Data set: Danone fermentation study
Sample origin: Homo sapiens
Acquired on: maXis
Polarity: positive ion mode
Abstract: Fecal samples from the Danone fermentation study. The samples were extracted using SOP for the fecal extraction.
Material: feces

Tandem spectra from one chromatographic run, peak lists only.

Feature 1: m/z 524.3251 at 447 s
81.0270:3, 87.0444:8, 135.0035:4, 168.0603:4, 261.1651:3, 321.1993:3, 384.8972:3, 411.9282:3, 429.2668:4, 445.2802:4, 519.1301:4, 521.2668:4, 521.3096:5, 521.3324:7, 521.3731:4, 522.3972:6, 522.4628:5, 524.3259:100

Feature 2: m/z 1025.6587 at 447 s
87.0446:5, 90.9796:4, 186.9014:5, 193.0854:4, 220.8910:4, 226.9542:9, 301.8694:4, 650.8318:4, 892.2719:6, 917.3448:4, 922.6132:5, 933.4836:4, 979.6707:8, 980.6631:7, 981.6502:5, 1021.7216:7, 1022.6924:5, 1025.6604:100

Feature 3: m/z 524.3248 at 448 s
87.0441:8, 89.0639:7, 123.1115:8, 133.0901:6, 147.1201:7, 184.8941:14, 200.1183:7, 322.1411:6, 472.2880:6, 480.4117:8, 483.3279:9, 495.3765:9, 506.3934:6, 521.3165:8, 521.3480:7, 522.3452:6, 522.3806:9, 524.3290:100

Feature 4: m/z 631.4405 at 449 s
121.0999:5, 226.9514:16, 245.9035:5, 309.1960:5, 316.0060:6, 333.1659:5, 365.1408:5, 375.1904:8, 495.8268:5, 550.8378:7, 555.8607:7, 571.3676:5, 589.3499:10, 628.4056:7, 628.8782:6, 629.4220:7, 629.4568:17, 631.4427:100

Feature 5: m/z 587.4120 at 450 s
133.1015:5, 158.9637:4, 184.8944:6, 186.9226:4, 226.9581:7, 229.1894:5, 243.9383:7, 274.1086:6, 303.1630:5, 311.2871:6, 406.1968:5, 407.2555:4, 448.8320:5, 471.2080:6, 506.2997:9, 583.8922:8, 585.4333:25, 587.4157:100

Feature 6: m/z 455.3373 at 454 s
83.0850:7, 90.9785:8, 95.0870:7, 99.0782:6, 100.9497:6, 163.1490:7, 185.0894:8, 269.2442:7, 293.2346:7, 301.2125:7, 337.1068:10, 392.2089:6, 415.3102:10, 437.2903:7, 437.3446:9, 438.3436:7, 453.3412:6, 455.3390:100

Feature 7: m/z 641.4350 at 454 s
117.0915:4, 186.9163:8, 223.1382:5, 230.0398:5, 245.2358:4, 264.9247:4, 338.0961:5, 595.6962:5, 621.4393:5, 626.4570:9, 629.4443:6, 630.7089:5, 630.9411:4, 638.4404:6, 638.9600:4, 639.3990:5, 639.4542:12, 641.4347:100

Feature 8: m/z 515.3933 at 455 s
80.9533:7, 95.0854:10, 119.0835:6, 158.9638:6, 215.1478:7, 226.8924:6, 239.2332:8, 311.9303:6, 312.2941:7, 449.8432:8, 466.8947:7, 469.1533:8, 474.9776:6, 496.3365:6, 512.5026:11, 513.3000:10, 513.3614:16, 515.3876:100

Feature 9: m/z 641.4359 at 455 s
117.0879:3, 157.1221:2, 186.1251:4, 273.1919:2, 302.1952:2, 310.1927:2, 337.1094:3, 526.8727:2, 617.3868:2, 630.4510:2, 631.4572:2, 638.9583:2, 639.3889:2, 639.4307:4, 639.4749:3, 639.6998:2, 639.7578:2, 641.4350:100

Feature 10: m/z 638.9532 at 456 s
81.0378:40, 128.9489:36, 187.1346:51, 233.1835:32, 244.1738:59, 252.1548:41, 271.1382:43, 285.1295:45, 325.2003:100, 361.2358:35, 429.2195:35, 551.3249:41, 589.3430:83, 590.3149:70, 591.4493:36, 630.4467:73, 634.4114:38, 637.3596:39

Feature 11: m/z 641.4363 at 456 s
117.0914:4, 186.1261:3, 213.1008:1, 233.1692:1, 291.2065:1, 302.2042:1, 338.1026:1, 418.2859:2, 458.8502:1, 482.3242:2, 597.1008:1, 630.4476:2, 634.0875:1, 637.4449:2, 638.9641:3, 639.4208:2, 639.4611:2, 641.4360:100

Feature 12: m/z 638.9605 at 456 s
164.1467:39, 244.1736:67, 270.0605:43, 273.1876:35, 287.1090:35, 293.2095:39, 325.1698:39, 325.1998:100, 326.2029:44, 337.1074:98, 365.1367:83, 451.3847:35, 505.3540:37, 581.6384:41, 618.1443:40, 618.3779:38, 621.3817:39, 630.4035:41

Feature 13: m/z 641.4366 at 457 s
117.0906:2, 118.0929:2, 175.1309:2, 186.9119:1, 233.1702:1, 311.2922:1, 325.1968:2, 337.0939:1, 371.2654:1, 378.2183:1, 429.2872:1, 476.3395:1, 630.4537:2, 638.9720:3, 639.3243:1, 639.4500:2, 639.4935:2, 641.4375:100

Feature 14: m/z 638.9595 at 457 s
103.0860:64, 175.1382:51, 222.8850:48, 233.1741:100, 238.9209:61, 259.1626:46, 273.1938:46, 302.2068:74, 325.2027:97, 325.2450:55, 337.1023:52, 482.3080:43, 552.7300:61, 555.8883:45, 563.3850:68, 615.7524:61, 635.4500:100, 638.9615:83

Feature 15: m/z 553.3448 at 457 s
87.0435:10, 155.0781:5, 200.1240:5, 226.9566:6, 283.1878:4, 337.1008:5, 339.1811:4, 359.1824:4, 456.2863:4, 516.3397:4, 530.3441:12, 530.8448:6, 550.6299:15, 550.6553:13, 551.3242:11, 551.3745:8, 551.6229:5, 553.3478:100

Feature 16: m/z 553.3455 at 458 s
87.0424:25, 211.1337:8, 237.1600:6, 271.1491:6, 298.3518:5, 348.9741:7, 365.1376:5, 438.1651:5, 530.3456:19, 549.4080:5, 549.8694:7, 550.5753:5, 550.6375:19, 551.2763:8, 551.3511:16, 551.3966:10, 551.6360:29, 553.3500:100

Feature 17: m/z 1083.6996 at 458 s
130.8409:5, 145.0891:5, 185.1011:4, 226.9508:8, 271.9684:5, 325.2498:5, 343.2188:5, 427.1697:4, 499.2717:5, 523.5042:4, 690.7974:4, 707.4514:4, 841.8779:4, 1037.7047:7, 1079.6143:4, 1079.7523:6, 1080.7559:7, 1083.7004:100

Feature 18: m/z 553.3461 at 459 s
87.0442:14, 145.0792:4, 226.9502:4, 284.2675:5, 299.2979:4, 355.1873:5, 401.2879:4, 461.2692:3, 530.3502:6, 530.8633:6, 533.3663:4, 549.9481:5, 550.3247:4, 550.6205:20, 551.3197:11, 551.3783:6, 551.6411:10, 553.3459:100

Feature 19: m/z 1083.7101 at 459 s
87.0416:5, 226.9558:13, 229.0806:5, 242.8560:6, 242.9270:5, 330.7448:5, 367.0193:5, 512.3012:5, 606.9922:5, 675.8276:5, 692.2088:6, 1026.4915:5, 1037.6956:6, 1038.7095:5, 1079.7140:6, 1080.7518:6, 1081.7133:6, 1083.7032:100

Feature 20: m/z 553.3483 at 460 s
87.0441:16, 158.9630:5, 184.8905:4, 261.1807:5, 265.1058:4, 282.9818:5, 337.0907:4, 385.7373:5, 491.3606:5, 492.9738:4, 530.3475:6, 536.9999:4, 550.6199:10, 550.7028:7, 551.3094:6, 551.3643:14, 551.6361:8, 553.3465:100

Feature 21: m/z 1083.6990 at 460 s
87.0460:10, 135.1182:5, 226.9498:6, 235.0656:5, 248.1610:5, 261.1581:6, 270.9842:5, 286.8376:5, 336.9415:6, 416.7896:5, 429.9674:5, 573.3721:5, 650.4133:6, 831.9429:6, 1037.6888:8, 1079.7552:9, 1080.6780:7, 1083.6998:100

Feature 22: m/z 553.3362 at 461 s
128.9485:23, 177.0876:21, 200.9404:23, 212.2621:27, 287.1889:22, 298.3444:28, 337.1004:27, 385.2070:23, 452.5223:24, 513.2747:28, 541.9558:31, 550.5676:27, 550.6202:37, 550.8739:43, 551.2672:22, 551.3219:100, 551.5239:23, 551.6217:78

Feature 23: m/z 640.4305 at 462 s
118.0949:11, 158.9651:8, 230.9647:11, 233.1721:12, 243.9413:12, 254.8997:11, 283.2535:10, 283.2809:12, 311.2937:15, 325.1954:9, 337.1040:12, 348.8110:9, 365.1232:9, 393.2213:11, 526.8428:9, 563.3768:10, 638.9071:10, 640.4246:100

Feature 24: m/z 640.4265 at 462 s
184.1067:29, 186.9109:20, 200.9327:14, 214.1490:21, 233.1811:18, 243.1591:14, 254.8941:17, 302.7103:15, 337.1106:47, 365.1477:26, 457.3621:21, 505.3305:27, 595.3856:17, 604.4041:20, 622.7659:20, 637.4346:15, 638.4645:14, 640.4325:100

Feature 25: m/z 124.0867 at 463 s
123.0938:12, 123.9646:11, 124.0420:5, 124.0876:100

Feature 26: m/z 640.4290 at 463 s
117.0937:10, 164.9309:12, 184.8862:9, 272.1797:8, 283.2572:14, 284.0563:8, 325.1925:15, 337.1160:13, 365.1441:8, 403.2014:8, 412.3825:9, 452.3696:10, 458.8703:8, 637.5459:9, 637.7940:9, 637.9607:8, 638.3055:8, 640.4240:100

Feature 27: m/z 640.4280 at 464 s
125.0975:7, 191.1842:7, 226.9373:8, 244.1674:7, 259.2047:8, 337.1093:14, 338.1053:7, 364.9193:7, 395.4193:7, 487.3704:8, 496.3571:7, 569.2938:10, 604.8165:9, 617.4103:9, 617.7338:7, 637.4297:18, 637.9211:11, 640.4287:100

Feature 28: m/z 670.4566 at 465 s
82.9466:5, 117.0856:6, 144.9915:5, 200.9465:5, 215.1362:8, 216.9180:7, 226.9538:8, 244.1669:4, 292.1723:5, 311.3012:8, 337.1050:7, 380.3736:7, 655.9674:8, 667.9116:6, 667.9806:7, 668.0192:5, 668.4219:10, 670.4562:100

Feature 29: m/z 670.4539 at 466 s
117.0889:4, 186.1145:3, 215.1451:7, 226.9494:7, 233.1702:3, 312.8555:3, 313.2010:3, 349.2390:3, 371.2352:2, 468.9002:3, 472.9449:3, 643.0515:3, 667.4075:4, 667.4551:3, 667.9924:6, 668.4772:8, 668.6642:3, 670.4537:100

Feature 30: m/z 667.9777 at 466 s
158.9646:70, 160.0339:53, 174.9550:62, 175.1358:100, 226.9467:81, 278.0081:53, 283.2566:55, 289.2045:58, 311.2926:70, 337.0994:85, 357.1560:53, 371.1104:51, 390.2472:53, 416.8569:53, 455.2115:58, 589.4425:60, 659.9653:74, 665.4604:66

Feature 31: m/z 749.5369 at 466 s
101.0704:10, 187.1432:8, 216.9211:16, 252.1586:11, 254.8948:9, 310.2318:9, 410.8176:9, 433.3161:8, 458.8474:11, 488.9447:9, 657.4597:10, 745.1931:9, 745.6061:11, 745.8358:15, 745.8771:14, 747.4966:26, 747.5749:14, 749.5350:100

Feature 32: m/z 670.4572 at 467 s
82.0363:3, 186.1238:3, 215.1454:5, 217.0544:3, 226.9473:2, 254.1762:2, 264.9304:3, 302.2107:2, 382.7645:3, 536.8554:2, 540.9241:3, 545.3682:3, 618.3846:2, 630.6011:3, 641.9390:2, 667.4638:4, 668.4796:9, 670.4570:100

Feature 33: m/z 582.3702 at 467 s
140.0772:7, 164.1188:6, 186.9173:11, 199.8819:5, 241.1069:4, 284.2939:5, 301.1584:4, 313.0305:5, 354.2516:5, 362.9487:6, 407.0452:5, 521.3806:4, 530.3549:5, 538.3520:5, 545.8676:9, 559.3726:4, 579.4454:7, 582.3723:100

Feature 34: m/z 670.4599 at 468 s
90.9766:2, 115.0763:1, 117.0884:2, 158.9581:2, 175.1302:2, 186.1243:3, 216.9208:3, 226.9458:2, 233.1755:2, 233.9217:2, 267.1725:2, 312.0265:1, 418.2899:2, 659.4601:3, 667.5094:2, 667.9814:3, 668.4952:4, 670.4589:100

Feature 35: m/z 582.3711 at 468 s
87.0448:5, 134.9971:3, 172.0369:4, 184.1667:4, 200.1253:4, 229.1431:3, 233.0829:3, 244.9987:3, 249.1849:3, 287.1815:4, 341.1950:4, 359.2188:3, 379.9151:4, 395.3702:4, 400.2770:3, 555.3635:4, 579.3684:4, 582.3694:100

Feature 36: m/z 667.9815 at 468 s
99.0836:52, 113.0596:39, 175.1307:35, 186.1077:32, 200.9544:39, 203.0736:36, 245.1774:32, 273.1884:32, 283.2580:37, 313.3312:39, 418.9943:36, 491.2701:32, 625.4353:34, 664.4078:34, 664.4947:45, 665.4011:54, 665.4417:100, 667.9820:73

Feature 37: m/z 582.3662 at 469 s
81.0300:9, 87.0462:13, 184.8886:5, 200.1220:4, 203.1258:3, 226.9567:5, 229.1543:4, 254.1443:3, 256.9717:3, 293.7948:3, 319.0598:3, 399.2367:4, 475.2789:3, 538.3516:5, 559.3640:4, 580.3271:4, 580.3954:7, 582.3690:100

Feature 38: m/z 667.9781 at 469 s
117.0856:54, 157.1059:27, 215.1440:32, 226.9519:52, 244.1725:26, 270.7119:23, 337.1073:66, 429.2742:25, 461.2945:29, 563.3806:30, 620.4244:28, 629.2361:37, 637.6735:25, 651.4354:35, 661.7742:25, 665.4589:26, 666.4501:25, 667.9851:100

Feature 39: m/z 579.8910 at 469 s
87.0455:100, 101.0942:26, 142.9315:21, 203.1314:25, 216.1722:28, 226.1170:27, 226.9576:29, 257.1520:22, 267.1600:39, 283.1510:37, 354.2336:25, 365.1385:30, 536.2203:28, 545.3576:23, 555.3649:35, 576.8779:22, 577.4633:28, 579.8828:42

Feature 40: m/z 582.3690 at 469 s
81.0753:2, 87.0442:10, 183.1407:2, 200.1220:4, 203.1274:2, 229.1400:4, 242.8542:3, 378.8291:2, 430.9305:3, 455.3251:2, 523.4283:2, 528.9443:2, 559.3710:3, 559.8727:3, 578.2082:2, 579.8871:11, 580.3972:6, 582.3687:100

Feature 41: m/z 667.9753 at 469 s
90.9761:35, 101.0964:18, 117.0928:52, 175.1328:100, 186.1241:33, 200.9601:20, 215.1497:31, 226.9553:30, 331.2281:36, 337.1173:38, 360.2429:30, 361.2447:25, 382.3130:20, 429.2906:19, 610.9848:18, 665.4415:33, 666.4514:24, 667.9724:75

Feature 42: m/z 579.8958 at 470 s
82.0788:50, 87.0334:69, 87.0446:100, 90.9785:41, 152.0649:47, 158.9643:43, 161.0966:34, 203.1068:34, 226.9517:81, 229.1395:43, 238.9083:41, 315.9294:54, 337.1107:37, 362.9285:57, 559.3476:54, 561.3588:44, 577.3631:50, 577.4166:62

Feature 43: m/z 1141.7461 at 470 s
87.0453:5, 116.0655:5, 161.1338:5, 200.9544:5, 226.9493:5, 256.8962:4, 271.0624:6, 353.0610:4, 416.2607:4, 430.9252:4, 455.9894:5, 457.2849:5, 558.8353:4, 952.8772:4, 1053.7172:6, 1096.7285:7, 1137.7806:7, 1141.7484:100

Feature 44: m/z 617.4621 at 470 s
87.0454:11, 179.1457:5, 199.1247:4, 203.1289:4, 211.1522:5, 226.9483:4, 337.1013:12, 359.1802:4, 419.2983:5, 496.3306:10, 524.5395:6, 582.3903:9, 582.8452:4, 597.4443:4, 613.9376:4, 615.4099:6, 615.4511:7, 617.4587:100

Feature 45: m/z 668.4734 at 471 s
164.9290:56, 216.8995:58, 261.1031:62, 286.1732:69, 311.2879:63, 329.9035:58, 337.1080:60, 338.1112:89, 418.7976:83, 425.0301:58, 524.4798:69, 545.3519:69, 551.7485:100, 560.8191:67, 570.5645:79, 659.4662:77, 662.2937:60, 665.4323:65

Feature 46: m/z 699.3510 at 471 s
163.0661:8, 226.9539:21, 270.1848:13, 286.8413:12, 301.2080:8, 337.0064:9, 337.0624:9, 337.1028:100, 338.1100:20, 430.9174:10, 475.3225:7, 477.2909:8, 498.9064:10, 543.3682:8, 670.4749:8, 695.5253:9, 696.4042:9, 696.6441:11

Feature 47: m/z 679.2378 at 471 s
143.0056:7, 145.0946:8, 158.0488:8, 186.9089:7, 200.9543:7, 226.9529:7, 303.2923:7, 333.1912:8, 337.1028:88, 365.1379:100, 366.1477:23, 404.7378:7, 472.8990:10, 540.9040:7, 613.4224:7, 676.6792:8, 677.4073:19, 677.5080:7

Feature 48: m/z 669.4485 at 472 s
87.0442:17, 117.0921:11, 158.9673:8, 163.9357:8, 174.0263:8, 226.9506:15, 264.9211:9, 283.2606:8, 311.2911:12, 331.2345:8, 353.0853:12, 364.9008:12, 486.4962:9, 582.3639:8, 641.9786:9, 666.4209:8, 667.4326:8, 669.4526:100

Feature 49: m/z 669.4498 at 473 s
87.0460:5, 115.0760:11, 117.0938:9, 215.1399:16, 226.9511:7, 244.1553:6, 264.9348:8, 273.1903:14, 331.2061:8, 338.1084:6, 347.1769:6, 575.4625:7, 663.5975:5, 666.1915:5, 666.9752:13, 667.4153:6, 667.5140:7, 669.4522:100

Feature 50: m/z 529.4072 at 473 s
80.9506:5, 123.0817:8, 133.0889:7, 135.0082:7, 186.9155:6, 203.1747:5, 216.9234:6, 222.9098:5, 281.2391:5, 320.8630:6, 332.2169:5, 345.1361:7, 495.3528:7, 502.3400:5, 526.3591:13, 527.2224:6, 527.4078:6, 529.4091:100

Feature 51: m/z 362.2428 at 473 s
90.9742:19, 99.1185:11, 105.0347:19, 123.1246:8, 158.9613:11, 162.9052:10, 163.0761:30, 226.9458:14, 305.2437:6, 360.2437:7, 362.2421:100

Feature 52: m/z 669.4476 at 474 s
85.0623:10, 157.1195:9, 158.9687:11, 186.0900:11, 301.2019:10, 311.2288:10, 312.3021:21, 325.1818:14, 337.0977:14, 353.0815:13, 396.9072:9, 464.8906:11, 465.3158:10, 506.9518:10, 569.0665:14, 666.8494:9, 667.4102:17, 669.4523:100

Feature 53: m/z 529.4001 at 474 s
158.9612:9, 168.0436:9, 176.0661:8, 186.9110:9, 197.1519:10, 200.9521:12, 215.1797:7, 226.9512:8, 383.9708:9, 411.3046:10, 449.2968:7, 489.3661:7, 495.8411:7, 526.3534:8, 527.3554:12, 527.4046:11, 527.8263:12, 529.4048:100

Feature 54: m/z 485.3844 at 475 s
90.9765:17, 164.9376:8, 167.1608:5, 207.0583:7, 216.9242:7, 242.8407:5, 244.8297:6, 264.9351:6, 281.1284:8, 289.1589:6, 313.2890:6, 445.3082:7, 446.9218:5, 465.3544:9, 481.4737:7, 482.4835:8, 483.3449:14, 485.3787:100

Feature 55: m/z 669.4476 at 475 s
90.9753:13, 115.0770:9, 141.0754:8, 186.1179:8, 190.9971:10, 216.9158:8, 226.9467:7, 232.0169:8, 243.1598:10, 244.1660:9, 272.1809:9, 277.1177:9, 283.2631:7, 566.8986:7, 666.9585:7, 667.3773:11, 667.4526:11, 669.4472:100

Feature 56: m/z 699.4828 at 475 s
175.9601:13, 186.1254:10, 186.8996:10, 226.9559:23, 243.9492:10, 244.1682:12, 255.1566:10, 277.2490:9, 280.8343:9, 337.1010:35, 349.1870:14, 431.9420:11, 512.9388:10, 523.0333:10, 670.4103:10, 696.4650:14, 697.0530:11, 699.4909:100

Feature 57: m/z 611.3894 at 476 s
87.0463:11, 166.1718:7, 200.9497:12, 200.9733:10, 269.9134:7, 270.1828:7, 336.9274:22, 337.1097:11, 404.9381:7, 445.2905:7, 495.2116:7, 571.3294:9, 588.3770:11, 588.4139:9, 603.9294:7, 609.4028:23, 609.5774:10, 611.3957:100

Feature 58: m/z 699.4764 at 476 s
90.9779:3, 115.0700:3, 117.0910:3, 174.1009:2, 175.1327:3, 226.9522:5, 233.1714:4, 337.1042:12, 349.1851:3, 362.9245:3, 402.7535:2, 430.9119:4, 592.8860:3, 669.4692:2, 696.4651:4, 696.9937:4, 697.4974:6, 699.4790:100

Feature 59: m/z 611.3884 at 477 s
117.0901:5, 158.9582:4, 198.0098:5, 200.1212:4, 233.1747:5, 261.1210:5, 294.8659:4, 336.9358:12, 425.3649:4, 471.3339:4, 495.3209:4, 508.0623:5, 600.9072:6, 608.4130:6, 608.8909:10, 609.3563:5, 609.4036:13, 611.3877:100

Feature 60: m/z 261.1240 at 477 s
165.0773:94, 204.1009:100

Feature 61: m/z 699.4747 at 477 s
117.0911:2, 158.9639:4, 175.1359:2, 186.1271:3, 215.1445:3, 216.9252:3, 226.9516:3, 244.1650:6, 337.1054:2, 338.1096:3, 349.1801:3, 430.9089:3, 662.1776:3, 678.5566:2, 696.4564:2, 697.0055:6, 697.4672:7, 699.4763:100

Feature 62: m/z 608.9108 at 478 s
81.0335:45, 87.0447:73, 117.0927:70, 200.9548:51, 226.9439:43, 234.0284:45, 241.1040:37, 294.9551:36, 538.4572:63, 559.3890:35, 573.0657:36, 588.3815:53, 605.3959:58, 606.1372:52, 606.4010:55, 606.4238:62, 607.4034:39, 608.9127:100

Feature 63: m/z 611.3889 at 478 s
87.0451:7, 134.9960:2, 139.0768:3, 199.0903:2, 200.1226:4, 200.9527:4, 215.1402:2, 226.9525:2, 229.1482:5, 265.9677:2, 302.8440:2, 360.2223:2, 538.7756:2, 560.3611:2, 588.3976:3, 609.3531:3, 609.4083:11, 611.3887:100

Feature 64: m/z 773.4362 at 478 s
226.9514:6, 337.1063:16, 362.9335:4, 459.3239:100, 460.3289:34, 461.3206:4, 566.8879:4

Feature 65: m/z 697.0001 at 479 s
117.0912:76, 175.1308:39, 184.8864:52, 215.1427:89, 219.0472:39, 233.1767:82, 244.1672:76, 254.8970:49, 296.9115:46, 329.2042:43, 337.1088:100, 362.9256:50, 381.1158:50, 563.3739:52, 621.4128:40, 663.4471:52, 693.2513:43, 693.4669:45

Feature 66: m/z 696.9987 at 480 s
88.0600:14, 117.0931:41, 157.1040:21, 215.1427:21, 226.9087:13, 226.9537:42, 244.1629:13, 273.1873:20, 322.8811:13, 337.1082:15, 338.0280:18, 369.2645:13, 660.9672:14, 679.4567:14, 688.4863:19, 691.6263:13, 692.0350:15, 696.9980:100

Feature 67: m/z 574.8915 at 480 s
110.1059:5, 128.9498:6, 200.9467:7, 201.8653:9, 217.0847:6, 232.0699:6, 244.8702:6, 258.9096:7, 261.1136:12, 326.2510:9, 408.3112:8, 413.3825:6, 435.3869:6, 532.0326:6, 559.3767:6, 572.3908:8, 572.4321:6, 574.8865:100

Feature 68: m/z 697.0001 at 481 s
81.0329:33, 117.0919:20, 142.8702:20, 186.1320:46, 215.1470:26, 233.1725:20, 244.1621:29, 311.2894:23, 362.9260:20, 447.3044:22, 448.2926:20, 487.3232:26, 582.4380:22, 584.8134:23, 592.9703:29, 688.5045:21, 695.4860:23, 696.9979:100

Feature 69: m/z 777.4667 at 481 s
205.0478:5, 226.9525:11, 337.1054:100, 338.1048:20, 365.8921:5, 459.3310:5, 460.3226:6, 639.3955:4, 774.5826:4, 775.5092:5

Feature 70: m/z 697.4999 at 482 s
81.0296:42, 117.0925:47, 139.0742:28, 158.9645:30, 184.8855:37, 226.9432:30, 233.1745:100, 254.8998:29, 302.1947:28, 337.1065:54, 371.2563:34, 389.2532:44, 422.8837:29, 425.2148:29, 619.3965:35, 680.4619:43, 688.9865:36, 697.5037:92

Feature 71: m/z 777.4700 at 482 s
149.0994:5, 174.9926:5, 226.9552:8, 313.2843:6, 329.1966:5, 337.1076:100, 338.1089:19, 339.1117:12, 381.1154:7, 389.8033:6, 566.3895:5, 626.8353:5, 715.5297:6, 722.6235:6, 723.0623:7, 773.5540:7, 775.5477:6, 775.5826:10

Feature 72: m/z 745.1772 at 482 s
87.0461:17, 90.9768:26, 101.0672:14, 157.1033:16, 182.9013:15, 216.8376:25, 226.9534:28, 228.2008:15, 302.7142:16, 309.2388:16, 334.8878:17, 349.2015:15, 496.3336:22, 525.8376:21, 680.4155:15, 743.5258:44, 743.5648:25, 745.1812:100

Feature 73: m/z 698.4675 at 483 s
117.0902:18, 158.9644:9, 186.1403:9, 215.1562:14, 226.8751:9, 226.9540:12, 244.1698:9, 273.1935:13, 332.2343:9, 337.0998:9, 338.1164:10, 635.4592:9, 648.9390:9, 680.4797:9, 695.4334:13, 696.1669:11, 696.4448:13, 698.4708:100

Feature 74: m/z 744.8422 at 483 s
226.9496:21, 277.2108:14, 291.0536:14, 306.2097:14, 320.1743:13, 320.8611:17, 331.8910:13, 365.1455:18, 366.7507:14, 369.7440:16, 393.2123:25, 444.9666:13, 447.8410:13, 451.0286:19, 467.3212:16, 533.3536:16, 639.8241:17, 744.8495:100
